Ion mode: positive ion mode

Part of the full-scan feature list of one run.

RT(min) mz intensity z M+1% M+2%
4.30 518.224 4.0e1 - - -
4.32 577.163 5.7e1 - - -
4.32 143.114 1.7e1 - - -
4.32 158.011 1.4e1 - - -
4.33 567.176 2.4e1 - - -
4.34 128.954 3.3e1 - - -
4.34 158.006 1.5e1 - - -
4.35 141.961 4.9e1 - - -
4.36 741.218 4.8e1 - - -
4.38 102.093 1.5e1 - - -
4.39 755.193 5.0e1 - - -
4.39 577.169 3.4e1 1 50 -
4.39 147.049 1.8e1 - - -
4.40 337.073 6.9e1 - - -
4.41 1544.431 5.1e1 - - -
4.41 842.133 2.8e1 - - -
4.41 464.141 7.3e1 - - -
4.41 1413.420 5.3e1 - - -
4.42 1303.283 6.2e1 - - -
4.42 801.192 5.8e1 - - -
4.42 373.250 5.4e1 - - -
4.42 786.207 5.0e1 - - -
4.42 841.144 4.9e1 - - -
4.42 647.167 4.4e1 - - -
4.42 840.129 3.9e1 - - -
4.42 1575.454 3.4e1 - - -
4.42 663.136 3.2e1 - - -
4.42 630.236 3.1e1 - - -
4.43 1465.314 4.8e1 - - -
4.43 809.204 2.3e1 - - -
4.44 177.057 1.9e1 - - -
4.44 843.136 1.7e1 - - -
4.45 804.115 3.9e1 - - -
4.45 804.776 3.5e1 - - -
4.46 209.085 2.3e1 - - -
4.46 102.098 1.6e1 - - -
4.47 158.008 1.5e1 - - -
4.48 612.181 3.4e1 - - -
4.48 249.118 3.2e1 - - -
4.48 112.021 1.6e1 - - -
